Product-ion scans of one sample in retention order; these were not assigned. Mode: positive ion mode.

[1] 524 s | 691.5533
117.0925 [55]
233.1725 [51]
255.2328 [48]
283.2666 [46]
284.2669 [37]
311.2932 [62]
312.2974 [76]
479.6803 [35]
689.4575 [35]
691.5510 [1000]

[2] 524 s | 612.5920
117.0916 [34]
283.1251 [35]
283.2624 [109]
298.3109 [42]
311.2963 [1000]
312.2976 [234]
313.2981 [33]
340.3339 [27]
367.3557 [33]
612.5939 [573]

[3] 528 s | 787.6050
87.0426 [17]
117.0925 [22]
156.1032 [14]
175.1362 [18]
214.1436 [14]
233.1736 [12]
283.2647 [32]
308.2688 [11]
309.2819 [16]
787.6045 [1000]

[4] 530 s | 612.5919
87.0438 [64]
237.2443 [38]
283.2616 [89]
284.2652 [54]
298.3143 [29]
311.2966 [1000]
312.3008 [245]
313.3084 [52]
484.4416 [30]
612.5950 [899]

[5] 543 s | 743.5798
107.0900 [17]
149.1369 [15]
156.1024 [21]
183.1265 [15]
309.2764 [15]
310.2816 [15]
325.0820 [16]
427.3013 [22]
741.5536 [16]
743.5808 [1000]

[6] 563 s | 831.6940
283.2640 [1000]
284.2687 [192]
311.2969 [996]
312.2988 [195]
399.3491 [21]
827.6497 [612]
828.6511 [276]
829.6614 [37]

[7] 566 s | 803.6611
255.2323 [57]
283.2641 [1000]
284.2667 [181]
311.2944 [126]
312.2976 [20]

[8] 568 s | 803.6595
255.2344 [97]
283.2645 [1000]
284.2694 [201]
311.2944 [282]
312.2989 [65]

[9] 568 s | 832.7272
283.2657 [454]
284.2697 [115]
309.2811 [249]
310.2898 [58]
311.2947 [201]
312.2988 [46]
828.6522 [639]
829.6544 [366]
830.6680 [60]
832.7244 [1000]

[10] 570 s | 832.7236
283.2631 [387]
284.2689 [113]
309.2791 [141]
310.2820 [55]
311.2939 [114]
312.3008 [60]
828.6537 [101]
829.6049 [26]
829.6816 [59]
832.7240 [1000]

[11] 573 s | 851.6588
255.2334 [22]
283.2635 [108]
309.2822 [113]
311.2970 [58]
675.9811 [36]
807.9980 [96]
809.0034 [23]
848.7234 [71]
849.6920 [29]
851.6607 [1000]

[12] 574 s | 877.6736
83.0832 [20]
117.0934 [10]
309.2829 [15]
310.2797 [51]
311.2966 [33]
595.3884 [13]
595.4288 [11]
873.7166 [22]
874.7309 [27]
877.6741 [1000]

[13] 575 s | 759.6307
95.0853 [21]
255.2341 [70]
256.2365 [22]
283.2638 [1000]
284.2675 [242]
311.2953 [143]
370.2798 [23]
415.3362 [31]

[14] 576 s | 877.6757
87.0510 [13]
89.0606 [25]
248.1864 [19]
253.1262 [13]
309.2769 [38]
310.2881 [20]
311.2943 [21]
594.5768 [14]
873.7338 [18]
877.6717 [1000]

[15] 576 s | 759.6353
255.2307 [149]
256.2408 [62]
264.1801 [36]
272.6996 [30]
283.2628 [1000]
284.2668 [243]
311.2948 [224]
312.2911 [47]
395.7492 [28]
756.4943 [42]

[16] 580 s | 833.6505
283.2654 [9]
309.2737 [11]
310.3027 [12]
315.1379 [9]
389.2663 [9]
551.3908 [12]
651.4091 [9]
829.6226 [12]
830.7064 [18]
833.6509 [1000]

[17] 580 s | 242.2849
85.1014 [112]
226.1185 [35]
242.2839 [1000]

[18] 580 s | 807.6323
283.2682 [70]
284.2713 [36]
309.2808 [45]
310.2832 [17]
311.2957 [77]
557.0267 [17]
598.3696 [19]
805.5388 [24]
805.6972 [35]
807.6362 [1000]

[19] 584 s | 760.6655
255.2402 [25]
283.2651 [1000]
284.2670 [165]
285.2689 [39]
309.2825 [123]
311.2964 [820]
312.3000 [220]
481.3503 [37]
758.6631 [53]
760.6654 [311]

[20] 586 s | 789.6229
283.2526 [13]
309.2773 [30]
311.2996 [18]
312.2900 [14]
507.3625 [21]
663.4282 [14]
786.5384 [16]
786.6707 [33]
787.6911 [30]
789.6229 [1000]

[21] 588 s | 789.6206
97.1030 [8]
124.0884 [9]
309.2794 [18]
310.2777 [10]
311.2919 [7]
647.5458 [7]
719.4453 [7]
785.6734 [7]
787.0019 [7]
789.6213 [1000]

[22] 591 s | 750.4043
191.1445 [63]
219.0895 [63]
331.1496 [67]
471.1519 [87]
693.3449 [128]
695.3513 [112]
709.3799 [1000]
710.3811 [363]
711.3818 [369]
712.3832 [122]

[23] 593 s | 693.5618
117.0924 [16]
229.1418 [12]
281.6991 [14]
284.2699 [11]
289.2674 [11]
291.2208 [14]
541.3693 [11]
680.8457 [13]
691.4561 [101]
693.5647 [1000]

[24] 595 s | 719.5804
283.2622 [74]
284.2728 [20]
309.2780 [19]
310.2874 [9]
311.2938 [47]
553.4135 [12]
577.5317 [22]
716.5281 [11]
716.6273 [13]
719.5803 [1000]

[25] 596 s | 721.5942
309.2810 [32]
719.5798 [898]
721.5940 [1000]

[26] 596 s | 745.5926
175.1154 [18]
199.0985 [14]
206.1404 [18]
310.2783 [28]
311.2977 [21]
333.0656 [15]
462.0412 [17]
709.3852 [53]
743.5049 [17]
745.5978 [1000]

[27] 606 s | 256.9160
84.9601 [88]
115.9665 [202]
133.9733 [102]
203.8878 [124]
223.8868 [91]
228.8943 [328]
233.9027 [1000]
246.9101 [96]
251.9108 [639]
253.9074 [153]

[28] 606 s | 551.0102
95.0082 [579]
115.9633 [502]
133.9747 [363]
246.9225 [413]
247.9327 [954]
480.9929 [583]
527.9982 [664]
529.0023 [440]
537.0012 [1000]
537.4996 [514]

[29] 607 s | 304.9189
167.8868 [437]
180.8733 [341]
238.8803 [298]
240.8752 [353]
253.8835 [480]
256.8892 [1000]
258.8912 [813]
260.8861 [385]
263.8871 [417]
270.9109 [317]

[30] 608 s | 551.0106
115.9619 [1000]
133.9720 [801]
185.9526 [214]
229.9229 [204]
247.9339 [456]
480.9948 [236]
526.9921 [290]
527.9901 [419]
528.9952 [247]
536.9954 [567]

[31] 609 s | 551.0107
115.9613 [846]
117.9594 [341]
133.9714 [1000]
151.9799 [507]
229.9234 [268]
247.9337 [501]
526.9951 [468]
527.9955 [719]
528.4987 [275]
537.0007 [469]

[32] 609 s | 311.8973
84.9592 [537]
174.9026 [384]
192.9134 [274]
202.8937 [200]
210.9207 [384]
228.9339 [322]
248.9023 [429]
264.9171 [187]
266.9131 [1000]
284.9185 [202]

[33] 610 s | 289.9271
190.8762 [241]
198.9034 [314]
208.8804 [427]
226.8935 [1000]
238.8930 [423]
254.8894 [310]
264.8796 [383]
266.9146 [285]
282.8821 [423]
284.8809 [277]

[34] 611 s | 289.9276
133.9712 [275]
190.8765 [342]
208.8820 [479]
215.9028 [283]
226.8933 [959]
245.9694 [287]
254.8904 [225]
266.9118 [389]
282.8833 [1000]
284.8813 [246]

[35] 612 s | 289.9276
115.9605 [134]
133.9699 [134]
208.8843 [303]
215.8966 [107]
226.8931 [1000]
254.8884 [160]
264.8706 [158]
282.8857 [400]
283.8917 [200]
284.8846 [105]

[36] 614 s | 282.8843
190.8757 [147]
208.8849 [259]
226.8929 [168]
231.9019 [210]
236.8821 [137]
251.9076 [104]
257.8976 [106]
259.8941 [1000]
260.8960 [197]
282.8853 [251]

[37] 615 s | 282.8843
131.9754 [149]
180.8940 [101]
190.8752 [112]
208.8836 [247]
226.8955 [356]
236.8765 [192]
249.9104 [258]
254.8850 [163]
259.8944 [1000]
282.8834 [355]

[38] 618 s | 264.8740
157.8782 [151]
168.0006 [141]
172.8736 [237]
180.8883 [181]
190.8754 [132]
226.8940 [1000]
246.8625 [299]
248.8998 [132]
254.8906 [467]
264.8763 [174]

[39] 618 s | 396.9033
182.8839 [165]
226.8921 [150]
228.8882 [448]
236.8808 [125]
238.8771 [138]
246.9014 [184]
256.8872 [681]
348.8789 [153]
350.8701 [1000]
351.8771 [121]

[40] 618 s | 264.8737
108.1076 [126]
145.8906 [109]
166.9788 [114]
178.9787 [124]
180.8852 [366]
200.8679 [192]
226.8938 [1000]
236.8756 [148]
238.8942 [223]
254.8914 [308]

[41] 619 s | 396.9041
190.8696 [89]
200.8934 [170]
228.8862 [212]
246.8997 [109]
256.8844 [419]
257.8892 [79]
348.8765 [131]
350.8697 [1000]
351.8722 [93]
367.2148 [86]

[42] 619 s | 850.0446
212.9169 [76]
245.9369 [105]
299.9266 [147]
451.9564 [67]
563.9651 [106]
675.9852 [127]
695.9956 [62]
807.9957 [1000]
808.9904 [73]
850.0438 [133]

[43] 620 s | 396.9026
226.8914 [106]
228.8904 [159]
238.8737 [134]
246.9001 [85]
254.8913 [290]
256.8835 [638]
257.8891 [129]
348.8832 [174]
350.8709 [1000]
366.2038 [86]

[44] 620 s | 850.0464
245.9386 [104]
246.9226 [68]
248.9181 [60]
250.9151 [79]
266.9353 [53]
563.9706 [56]
675.9752 [144]
808.0031 [1000]
809.0101 [187]
850.0522 [82]

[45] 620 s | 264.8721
160.9593 [184]
164.0462 [184]
173.8690 [155]
180.8909 [437]
197.8877 [231]
208.8829 [329]
226.8939 [1000]
252.9257 [166]
254.8870 [397]
264.8708 [235]

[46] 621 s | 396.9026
197.8914 [74]
226.8915 [120]
228.8887 [116]
238.8727 [136]
256.8838 [589]
257.8849 [109]
348.8758 [162]
350.8694 [1000]
351.8683 [109]
373.8867 [80]

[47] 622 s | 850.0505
230.9272 [70]
245.9398 [206]
319.9328 [54]
543.9673 [60]
675.9841 [122]
676.9834 [66]
808.0019 [1000]
809.0038 [192]
810.0044 [77]
850.0466 [212]

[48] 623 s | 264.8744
113.9654 [330]
129.9016 [177]
178.8965 [253]
180.8882 [235]
208.8887 [253]
226.8948 [1000]
237.0701 [181]
245.0094 [177]
254.8866 [353]
264.8721 [231]

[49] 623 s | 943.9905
177.9789 [103]
313.1984 [106]
464.8735 [103]
478.0983 [101]
526.5584 [93]
550.5978 [116]
604.0898 [98]
788.2693 [98]
929.8373 [95]
943.9914 [1000]

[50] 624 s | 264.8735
80.9739 [223]
172.9907 [118]
179.8796 [145]
199.8673 [164]
200.8680 [123]
202.9967 [113]
208.8806 [220]
226.8927 [1000]
253.8919 [113]
254.8949 [346]

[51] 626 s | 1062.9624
256.9629 [100]
545.9565 [125]
563.9681 [102]
659.8914 [93]
677.9711 [147]
789.9860 [251]
922.0204 [156]
995.9650 [413]
1039.9506 [1000]
1040.9474 [102]

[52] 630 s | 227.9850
113.9636 [340]
118.9441 [526]
119.9472 [336]
131.9737 [373]
142.9690 [388]
163.9372 [381]
163.9666 [362]
181.9516 [1000]
186.9603 [593]
204.9702 [851]

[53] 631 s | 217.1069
98.9735 [135]
131.9789 [286]
147.9713 [121]
152.9414 [165]
174.9521 [121]
176.9863 [125]
181.1322 [264]
194.9945 [264]
212.9896 [146]
217.1053 [1000]

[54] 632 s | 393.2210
131.9731 [159]
149.0247 [480]
193.0633 [205]
302.0132 [154]
312.1752 [169]
329.1772 [220]
345.1873 [151]
347.1886 [1000]
348.1904 [199]
365.1968 [275]

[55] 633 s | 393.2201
141.0033 [265]
144.9926 [302]
149.0268 [351]
174.9913 [220]
279.8467 [208]
329.1813 [359]
347.1885 [1000]
348.1888 [290]
348.8807 [298]
365.2028 [249]

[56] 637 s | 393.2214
113.1307 [172]
121.0252 [172]
134.9882 [246]
149.0247 [539]
151.0224 [168]
161.9840 [207]
268.3369 [164]
330.1861 [230]
347.1888 [1000]
365.1980 [363]

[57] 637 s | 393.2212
134.9900 [238]
149.0394 [219]
181.0262 [185]
320.3715 [200]
327.1753 [294]
329.1755 [698]
347.1914 [1000]
348.1938 [324]
365.1935 [185]
366.7060 [193]

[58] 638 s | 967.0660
137.9876 [97]
316.8385 [133]
414.0091 [95]
451.9541 [97]
604.2465 [97]
771.7582 [95]
824.5747 [110]
916.7552 [136]
922.0049 [1000]
923.0223 [305]

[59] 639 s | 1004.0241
257.9655 [90]
417.7767 [105]
501.5844 [90]
637.0118 [95]
724.4427 [90]
881.5712 [107]
922.0097 [105]
943.9980 [1000]
944.3595 [117]
944.9645 [135]

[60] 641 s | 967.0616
245.9407 [79]
247.9323 [94]
648.9321 [57]
655.7413 [56]
677.9716 [72]
789.9976 [109]
839.4200 [86]
897.6669 [57]
922.0090 [1000]
923.0095 [328]

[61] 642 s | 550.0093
115.9598 [802]
133.9692 [1000]
151.9812 [306]
234.9669 [162]
243.9417 [171]
247.9349 [333]
470.9796 [262]
472.9875 [185]
526.9913 [782]
527.9937 [193]

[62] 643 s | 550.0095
115.9626 [366]
133.9712 [1000]
151.9815 [524]
152.9839 [311]
250.9216 [286]
298.9448 [201]
321.9310 [216]
440.4854 [198]
526.9905 [465]
537.9932 [297]

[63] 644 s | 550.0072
95.0114 [153]
115.9583 [227]
131.9720 [275]
133.9704 [1000]
134.9717 [201]
151.9812 [199]
247.9386 [147]
470.9924 [159]
526.9867 [406]
538.9978 [185]

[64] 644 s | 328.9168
188.8747 [145]
190.8737 [173]
197.8898 [160]
202.8709 [120]
208.8885 [175]
216.8259 [133]
224.9021 [188]
226.8936 [1000]
264.8829 [115]
282.8805 [702]

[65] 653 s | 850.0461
175.9889 [157]
246.9218 [67]
247.9326 [73]
315.9457 [55]
563.9694 [63]
675.9834 [102]
677.9919 [58]
807.9955 [1000]
809.0034 [209]
850.0468 [184]

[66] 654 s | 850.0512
227.9286 [57]
243.9409 [48]
245.9410 [77]
247.9291 [48]
319.9303 [61]
675.9676 [48]
675.9927 [48]
808.0014 [1000]
809.0109 [293]
850.0484 [205]

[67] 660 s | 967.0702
229.9232 [105]
265.1638 [95]
319.9253 [93]
390.3928 [100]
677.9667 [162]
723.0587 [98]
800.0128 [103]
804.7325 [105]
922.0164 [1000]
923.0131 [249]

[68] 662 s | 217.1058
88.9525 [108]
113.9660 [137]
140.9871 [116]
152.9065 [105]
163.0267 [108]
166.0011 [105]
176.9771 [108]
184.9293 [96]
194.9959 [157]
217.1056 [1000]

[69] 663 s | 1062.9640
321.9303 [338]
561.8131 [237]
565.9661 [237]
677.9878 [536]
789.9890 [367]
995.9775 [638]
1013.9597 [251]
1039.9503 [1000]
1040.9449 [261]
1057.9513 [314]

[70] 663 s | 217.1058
95.0824 [87]
111.0409 [90]
111.1188 [95]
117.9674 [123]
136.9528 [109]
138.9778 [123]
153.9809 [98]
173.0055 [90]
195.1445 [109]
217.1039 [1000]

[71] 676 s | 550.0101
74.9329 [156]
115.9596 [749]
117.9600 [156]
133.9694 [1000]
151.9811 [785]
175.9886 [288]
470.9955 [207]
526.9926 [833]
527.4965 [150]
537.0150 [201]

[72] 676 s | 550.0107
74.9337 [106]
95.0109 [142]
115.9595 [670]
131.9723 [128]
133.9711 [1000]
232.9252 [120]
299.9296 [163]
470.9913 [302]
525.9907 [109]
526.9938 [643]

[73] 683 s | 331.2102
93.8921 [82]
122.1041 [66]
124.0860 [122]
141.0863 [72]
192.9099 [75]
240.9131 [70]
256.9847 [72]
272.1574 [68]
288.9453 [82]
331.2108 [1000]

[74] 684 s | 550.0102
115.9582 [398]
131.9750 [456]
133.9689 [1000]
151.9799 [369]
245.9387 [218]
246.9238 [342]
248.9143 [158]
477.3604 [153]
526.9896 [827]
537.9909 [176]

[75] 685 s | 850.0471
209.9069 [51]
233.9884 [49]
245.9349 [65]
246.9210 [56]
319.9338 [94]
563.9689 [56]
675.9788 [57]
807.9998 [1000]
809.0081 [124]
850.0452 [128]

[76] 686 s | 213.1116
100.9472 [1000]
112.9910 [873]
116.0598 [582]
121.0288 [636]
125.9618 [654]
127.0049 [600]
161.1333 [454]
179.1416 [745]
206.9745 [382]
208.8770 [782]

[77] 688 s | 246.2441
88.0754 [82]
115.9592 [46]
124.0879 [328]
163.0954 [56]
168.9880 [60]
169.0224 [78]
217.1406 [83]
222.9622 [41]
226.1948 [65]
246.2444 [1000]

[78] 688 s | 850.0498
243.9433 [67]
245.9403 [145]
299.9261 [71]
311.2997 [59]
471.9644 [63]
543.9603 [60]
675.9578 [58]
807.9988 [1000]
809.0071 [322]
850.0392 [96]

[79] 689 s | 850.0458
245.9382 [135]
246.9242 [66]
317.9362 [76]
319.9387 [59]
451.9648 [58]
675.9912 [117]
693.9883 [73]
808.0045 [1000]
809.0101 [190]
850.0479 [247]

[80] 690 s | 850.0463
227.9250 [101]
228.9051 [66]
245.9328 [125]
246.9270 [56]
319.9272 [70]
563.9718 [77]
675.9918 [127]
807.9982 [1000]
809.0085 [128]
850.0491 [137]

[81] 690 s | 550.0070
115.9602 [854]
133.9684 [1000]
151.9823 [530]
202.9631 [369]
229.9232 [444]
247.9379 [500]
453.9563 [328]
526.4902 [510]
526.9883 [288]
537.0070 [667]

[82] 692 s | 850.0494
173.9926 [59]
234.9601 [57]
245.9368 [118]
297.9308 [70]
299.2503 [77]
675.9694 [80]
807.0139 [55]
808.0010 [1000]
809.0273 [156]
850.0535 [159]

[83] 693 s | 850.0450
164.9609 [65]
212.9173 [92]
241.9479 [58]
243.9451 [74]
245.9371 [132]
563.9650 [66]
675.9771 [116]
808.0003 [1000]
809.0041 [240]
850.0437 [100]

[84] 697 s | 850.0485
182.9691 [44]
245.9395 [69]
246.9227 [65]
563.9666 [47]
675.9860 [114]
676.9811 [45]
693.9935 [55]
808.0040 [1000]
808.9996 [134]
850.0467 [171]

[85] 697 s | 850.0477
245.9433 [102]
246.9196 [126]
299.2564 [80]
319.9330 [83]
543.9642 [62]
583.9680 [63]
675.9718 [74]
808.0007 [1000]
809.0123 [241]
850.0491 [94]

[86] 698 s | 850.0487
245.9390 [72]
247.9347 [61]
254.9691 [80]
283.2621 [53]
299.9298 [51]
359.9472 [54]
543.9559 [57]
675.9821 [135]
807.9979 [1000]
809.0015 [173]

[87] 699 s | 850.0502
228.9131 [64]
243.9445 [84]
245.9373 [185]
248.9175 [65]
317.9384 [57]
468.9355 [53]
675.9802 [72]
808.0015 [1000]
808.9883 [54]
850.0461 [130]

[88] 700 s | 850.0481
175.9879 [68]
210.9209 [46]
299.2592 [48]
319.9322 [61]
464.6872 [61]
563.9632 [65]
675.9589 [70]
808.0046 [1000]
809.0057 [147]
850.0454 [252]

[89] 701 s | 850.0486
182.9701 [52]
183.9579 [39]
227.9243 [55]
248.9137 [62]
563.9775 [41]
675.9808 [164]
677.0010 [41]
808.0012 [1000]
808.9937 [171]
850.0538 [163]

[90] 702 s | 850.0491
212.9150 [89]
245.9391 [152]
299.2573 [94]
317.9464 [64]
523.8393 [62]
543.9680 [76]
675.9825 [143]
808.0046 [1000]
809.0025 [226]
810.0179 [64]

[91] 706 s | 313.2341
85.0668 [565]
93.0699 [629]
96.0902 [646]
112.1199 [646]
125.1338 [565]
183.0875 [500]
295.2278 [1000]
297.2037 [500]
311.1489 [613]
311.2227 [629]

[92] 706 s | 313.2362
97.1021 [97]
136.0488 [91]
185.8558 [100]
197.0643 [76]
225.0450 [49]
227.0166 [103]
229.2195 [46]
295.2413 [158]
313.2321 [1000]

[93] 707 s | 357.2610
77.0372 [64]
97.1002 [70]
103.0600 [52]
147.0471 [56]
154.9444 [63]
184.0723 [85]
191.1792 [68]
218.8674 [56]
299.2597 [63]
357.2625 [1000]

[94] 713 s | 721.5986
285.2669 [24]
308.2967 [45]
309.2771 [17]
313.2768 [21]
437.3236 [22]
454.3083 [17]
577.5243 [198]
578.5269 [106]
719.5191 [36]
721.5967 [1000]

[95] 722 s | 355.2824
77.0055 [108]
113.0757 [80]
115.9645 [75]
162.9037 [86]
203.1449 [84]
230.1394 [88]
308.8069 [97]
310.3199 [82]
345.1257 [86]
355.2838 [1000]

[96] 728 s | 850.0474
164.1050 [36]
183.9553 [43]
245.9395 [154]
246.9222 [89]
359.9473 [42]
451.9662 [43]
675.9805 [45]
807.9985 [1000]
809.0000 [80]
850.0463 [122]

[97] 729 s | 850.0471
215.9702 [43]
244.9291 [48]
245.9337 [44]
246.9246 [53]
299.2573 [64]
411.9416 [49]
675.9951 [62]
808.0020 [1000]
809.0072 [211]
850.0495 [109]

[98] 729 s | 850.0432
233.9773 [47]
245.9357 [55]
299.2527 [53]
309.0286 [37]
319.9332 [43]
543.9604 [47]
675.9797 [37]
808.0024 [1000]
809.0062 [221]
850.0482 [176]

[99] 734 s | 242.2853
99.1204 [766]
100.9459 [547]
113.9638 [390]
227.9005 [609]
231.9028 [1000]
236.8768 [406]

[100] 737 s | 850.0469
243.9435 [38]
247.9348 [50]
403.8473 [39]
471.9712 [47]
564.9519 [37]
675.9597 [47]
807.8273 [40]
807.9969 [1000]
809.0053 [170]
850.0484 [139]

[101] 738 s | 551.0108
95.0096 [382]
115.9625 [642]
117.9607 [293]
133.9705 [1000]
151.9853 [254]
471.9900 [716]
480.9851 [349]
526.9982 [287]
527.4869 [269]
528.0062 [303]

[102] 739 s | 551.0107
74.9348 [238]
92.9471 [236]
95.0105 [476]
115.9612 [1000]
133.9709 [956]
151.9845 [246]
480.9897 [445]
527.9906 [523]
528.4951 [254]
536.9998 [744]

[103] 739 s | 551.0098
95.0099 [494]
115.9626 [763]
133.9724 [693]
247.9326 [555]
471.9860 [366]
480.9947 [427]
527.9918 [1000]
528.5003 [373]
536.9946 [923]
537.9938 [334]

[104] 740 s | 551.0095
95.0094 [360]
115.9615 [651]
133.9716 [519]
151.9808 [368]
471.9866 [372]
526.9968 [313]
527.9921 [1000]
528.9916 [382]
537.0003 [878]
537.9948 [382]

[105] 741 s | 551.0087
95.0106 [247]
115.9626 [697]
133.9713 [663]
245.9376 [236]
247.9363 [299]
480.9944 [407]
527.9918 [711]
528.9973 [293]
536.9996 [1000]
538.5042 [215]

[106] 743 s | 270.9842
115.9648 [285]
116.9697 [256]
117.9606 [156]
132.9760 [138]
133.9726 [409]
149.9924 [132]
229.9637 [129]
247.9661 [1000]
251.1303 [126]
263.9683 [153]

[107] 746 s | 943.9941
189.0124 [100]
337.2913 [111]
354.9799 [116]
430.6683 [141]
480.6941 [100]
558.5975 [111]
734.2711 [116]
735.3559 [154]
824.2121 [100]
943.9925 [1000]

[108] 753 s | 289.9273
115.9603 [1000]
131.9758 [386]
133.9700 [591]
151.9831 [332]
208.8844 [212]
219.8858 [220]
226.8948 [301]
243.9751 [228]
245.9718 [266]
250.9790 [228]

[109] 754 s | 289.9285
115.9591 [863]
131.9760 [687]
133.9708 [1000]
151.9822 [262]
192.0254 [176]
202.1069 [169]
214.8976 [131]
227.9558 [335]
245.9666 [476]
248.9456 [147]

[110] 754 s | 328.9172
180.8872 [191]
190.8706 [252]
198.9011 [197]
208.8839 [238]
226.8921 [961]
254.8894 [161]
257.9927 [136]
264.8756 [230]
280.8864 [468]
282.8821 [1000]

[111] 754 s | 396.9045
211.9165 [113]
228.8939 [405]
238.8707 [240]
256.8823 [466]
257.8925 [101]
348.8774 [125]
350.8726 [1000]
351.1644 [106]
351.8767 [226]
373.8880 [172]

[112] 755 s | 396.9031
226.8924 [356]
228.8898 [519]
238.8754 [273]
239.8753 [154]
256.8810 [376]
332.8675 [165]
349.8757 [179]
350.8733 [1000]
351.8722 [142]
373.8944 [179]

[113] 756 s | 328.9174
180.8906 [240]
190.8725 [75]
197.8996 [111]
208.8818 [291]
226.8939 [698]
227.8923 [82]
246.8608 [119]
264.8683 [109]
273.7489 [90]
282.8844 [1000]

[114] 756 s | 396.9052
141.9641 [208]
182.8827 [216]
210.8774 [235]
220.8629 [278]
228.8921 [400]
246.9026 [439]
248.8799 [216]
254.8893 [224]
256.8837 [620]
350.8693 [1000]

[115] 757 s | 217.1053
81.0708 [125]
131.9718 [153]
135.9250 [118]
151.9412 [118]
161.0953 [121]
161.9838 [147]
165.9919 [118]
166.9790 [141]
214.0277 [141]
217.1083 [1000]

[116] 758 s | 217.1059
107.9758 [118]
108.9743 [165]
133.9288 [109]
134.9974 [100]
151.9354 [234]
169.9463 [187]
174.9499 [153]
181.9576 [162]
203.9062 [109]
217.1054 [1000]

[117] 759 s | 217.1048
123.0789 [124]
133.9299 [109]
165.9779 [149]
169.9520 [116]
174.9516 [127]
194.9980 [135]
198.1106 [127]
205.9095 [138]
209.0406 [113]
217.1031 [1000]

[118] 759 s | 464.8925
212.8730 [413]
225.0425 [180]
291.1262 [184]
324.8759 [302]
342.8881 [141]
379.8102 [144]
390.2368 [151]
396.3461 [134]
416.8699 [243]
418.8611 [1000]

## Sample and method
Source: Homo sapiens
Instrument: maXis
Study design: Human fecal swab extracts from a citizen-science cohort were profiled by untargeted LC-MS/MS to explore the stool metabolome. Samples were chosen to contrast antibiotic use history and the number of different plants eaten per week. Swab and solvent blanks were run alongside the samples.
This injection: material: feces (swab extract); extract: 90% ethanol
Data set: AMG 500 09202016
Keywords: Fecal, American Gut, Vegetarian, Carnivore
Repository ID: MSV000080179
